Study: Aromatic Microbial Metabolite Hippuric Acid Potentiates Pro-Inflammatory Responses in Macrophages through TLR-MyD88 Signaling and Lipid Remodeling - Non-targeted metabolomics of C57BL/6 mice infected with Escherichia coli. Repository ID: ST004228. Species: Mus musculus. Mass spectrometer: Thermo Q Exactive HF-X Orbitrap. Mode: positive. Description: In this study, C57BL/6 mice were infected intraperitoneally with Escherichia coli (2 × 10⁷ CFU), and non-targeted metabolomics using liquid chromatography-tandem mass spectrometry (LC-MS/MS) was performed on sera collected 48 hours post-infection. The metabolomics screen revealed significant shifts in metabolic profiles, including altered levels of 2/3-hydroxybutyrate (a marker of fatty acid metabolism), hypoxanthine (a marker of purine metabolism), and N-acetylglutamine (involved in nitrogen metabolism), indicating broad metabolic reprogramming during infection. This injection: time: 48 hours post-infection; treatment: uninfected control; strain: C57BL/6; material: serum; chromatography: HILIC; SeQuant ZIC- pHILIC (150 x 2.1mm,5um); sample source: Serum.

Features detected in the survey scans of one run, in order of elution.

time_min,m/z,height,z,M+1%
3.29,224.092,4.6e6,1,10
3.29,202.108,2.7e6,-,-
3.29,136.076,1.4e6,-,-
3.29,184.097,1.1e6,-,-
3.29,245.150,7.9e5,-,-
3.29,195.088,6.4e5,-,-
3.29,182.082,6.1e5,-,-
3.29,55.029,5.2e5,-,-
3.29,221.115,2.5e5,-,-
3.31,141.114,4.4e6,-,-
3.31,99.044,1.0e6,-,-
3.31,242.100,9.8e5,-,-
3.31,117.055,9.6e5,-,-
3.31,81.034,9.4e5,-,-
3.31,229.082,7.8e5,-,-
3.31,246.115,6.6e5,-,-
3.31,55.029,6.4e5,-,-
3.31,332.152,5.7e5,-,-
3.31,323.182,5.0e5,-,-
3.31,212.091,4.8e5,-,-
3.31,324.092,3.8e5,-,-
3.31,168.033,3.3e5,-,-
3.33,126.022,3.2e5,-,-
3.35,222.123,6.1e5,-,-
3.35,220.125,4.6e5,-,-
3.37,168.123,5.9e6,-,-
3.37,137.046,8.4e5,-,-
3.37,220.123,4.4e5,-,-
3.37,218.111,3.8e5,-,-
3.39,196.081,4.1e5,-,-
3.39,280.155,3.3e5,-,-
3.39,203.111,2.7e5,-,-
3.41,153.066,5.5e6,-,-
3.41,88.076,3.6e6,-,-
3.41,213.095,4.0e5,-,-
3.43,171.113,5.9e6,-,-
3.43,173.067,4.0e5,-,-
3.43,227.103,2.5e5,-,-
3.44,318.136,4.2e5,-,-
3.46,171.150,3.6e6,-,-
3.46,286.104,6.1e5,-,-
3.48,280.163,5.2e5,-,-
3.50,112.051,5.1e5,-,-
3.50,220.137,3.6e5,-,-
3.50,134.118,2.3e5,-,-
3.50,280.264,2.3e5,-,-
3.52,154.061,6.5e5,-,-
3.52,146.981,4.7e5,-,-
3.52,172.153,3.8e5,-,-
3.57,283.104,4.4e5,-,-
3.57,244.155,2.5e5,-,-
3.59,240.102,1.2e6,1,18
3.59,171.077,9.4e5,-,-
3.59,151.062,9.1e5,-,-
3.59,146.082,6.8e5,-,-
3.61,144.983,1.1e6,-,-
3.61,160.134,1.0e6,-,-
3.61,256.166,4.6e5,-,-
3.61,205.086,2.9e5,-,-
3.63,202.181,6.4e6,-,-
3.63,176.071,6.6e5,-,-
3.63,313.176,5.5e5,1,21
3.65,144.066,1.2e6,-,-
3.65,241.094,2.7e5,-,-
3.67,312.131,3.9e5,-,-
3.69,120.066,3.8e5,-,-
3.71,162.077,1.4e6,-,-
3.74,141.114,4.9e6,-,-
3.74,193.134,6.6e5,-,-
3.74,212.091,5.8e5,-,-
3.74,267.098,2.7e5,-,-
3.74,232.149,2.6e5,-,-
3.74,376.260,2.3e5,-,-
3.74,180.089,2.3e5,-,-
3.76,420.320,3.5e5,-,-
3.78,202.181,4.7e6,-,-
3.78,152.038,3.8e5,-,-
3.78,156.066,2.4e5,-,-
3.80,114.055,5.1e6,1,4
3.80,377.146,4.0e5,-,-
3.80,85.029,3.2e5,-,-
3.82,217.108,3.2e6,-,-
3.82,122.082,2.3e6,-,-
3.82,172.134,1.8e6,-,-
3.82,139.043,1.2e6,-,-
3.82,300.203,4.5e5,-,-
3.82,245.096,3.8e5,-,-
3.82,174.077,2.5e5,-,-
3.82,209.191,2.3e5,-,-
3.82,58.038,2.3e5,-,-
3.84,118.087,6.2e6,-,-
3.84,279.160,2.9e6,-,-
3.86,168.124,5.6e6,-,-
3.86,262.144,2.4e5,-,-
3.87,125.108,2.5e5,-,-
3.89,139.051,5.3e6,1,4
3.89,130.087,9.1e5,-,-
3.89,163.133,8.8e5,-,-
3.89,257.114,4.7e5,-,-
3.91,228.124,3.0e5,-,-
3.93,53.023,5.6e5,-,-
3.93,219.175,2.3e5,-,-
3.95,130.087,8.7e5,-,-
3.95,149.081,2.7e5,-,-
3.97,215.140,4.2e5,-,-
3.97,201.053,2.5e5,-,-
3.99,166.108,5.3e5,-,-
3.99,250.071,3.7e5,-,-
4.01,136.062,1.8e6,-,-
4.02,104.107,4.2e6,1,5
4.02,479.193,2.8e5,-,-
4.10,112.051,1.8e6,-,-
4.12,258.109,8.7e5,-,-
4.12,130.087,8.1e5,-,-
4.14,141.066,2.4e6,-,-
4.14,186.077,1.0e6,-,-
4.14,100.040,3.2e5,-,-
4.16,168.123,5.6e6,-,-
4.16,258.170,5.9e5,1,20
4.19,141.114,5.1e6,-,-
4.19,114.056,7.1e5,-,-
4.19,113.713,2.3e5,-,-
4.21,111.056,3.7e5,-,-
4.21,131.107,2.7e5,-,-
4.23,114.073,7.4e5,-,-
4.23,114.061,6.1e5,-,-
4.25,210.134,4.9e5,-,-
4.25,136.049,3.2e5,-,-
4.25,307.144,3.0e5,-,-
4.25,371.168,2.6e5,-,-
4.27,115.063,3.7e6,-,-
4.27,325.154,1.7e6,1,13
4.27,181.053,1.6e6,-,-
4.27,327.009,4.8e5,-,-
4.27,431.098,3.1e5,-,-
4.27,328.140,2.7e5,-,-
4.27,163.043,2.3e5,-,-
4.29,113.713,3.1e5,-,-
4.29,114.421,2.9e5,-,-
4.29,333.177,2.8e5,-,-
4.31,227.126,6.0e6,1,9
4.31,95.061,5.0e5,-,-
4.32,168.123,5.4e6,-,-
4.32,141.114,5.0e6,-,-
4.32,141.066,3.9e6,1,8
4.32,352.198,3.8e5,-,-
4.32,212.101,3.7e5,-,-
4.34,345.088,5.8e5,1,33
4.34,146.118,3.6e5,-,-
4.36,126.067,2.7e6,-,-
4.36,137.027,8.5e5,-,-
4.36,76.040,3.7e5,-,-
4.36,115.075,2.8e5,-,-
4.38,137.081,2.5e6,-,-
4.38,118.050,1.8e6,1,6
4.38,193.088,9.4e5,-,-
4.38,114.077,9.0e5,-,-
4.38,114.057,6.3e5,-,-
4.38,208.099,4.9e5,-,-
4.38,312.129,3.3e5,-,-
4.40,210.115,4.8e6,1,7
4.40,209.119,1.1e6,-,-
4.40,242.114,9.3e5,1,14
4.40,268.157,3.6e5,-,-
4.40,157.067,3.2e5,-,-
4.40,276.181,3.2e5,-,-
4.40,314.089,3.1e5,-,-
4.40,310.148,3.0e5,-,-
4.40,192.092,2.5e5,-,-
4.40,121.029,2.4e5,-,-
4.42,114.091,5.9e6,-,-
4.44,115.087,1.3e6,-,-
4.44,191.078,1.1e6,-,-
4.44,111.117,7.1e5,-,-
4.44,703.576,3.7e5,1,31
4.44,127.056,3.1e5,-,-
4.46,168.124,5.5e6,-,-
4.46,141.114,5.1e6,-,-
4.46,138.055,2.4e6,1,7
4.46,101.041,9.5e5,-,-
4.46,53.024,4.5e5,-,-
4.46,315.159,4.0e5,-,-
4.46,358.115,2.7e5,-,-
4.46,538.282,2.6e5,-,-
4.46,215.095,2.3e5,-,-
4.46,127.076,2.3e5,-,-
4.47,236.118,4.6e5,-,-
4.47,214.100,4.4e5,1,24
4.47,354.174,2.4e5,-,-
4.47,219.104,2.3e5,-,-
4.49,118.087,4.1e6,-,-
4.49,237.115,1.7e6,1,12
4.49,340.178,3.7e5,-,-
4.51,254.141,2.8e6,1,9
4.51,253.145,7.5e5,-,-
4.51,342.203,3.5e5,-,-
4.51,298.167,3.0e5,-,-
4.55,158.118,3.9e6,1,7
4.55,118.087,3.7e6,-,-
4.55,214.091,2.7e6,-,-
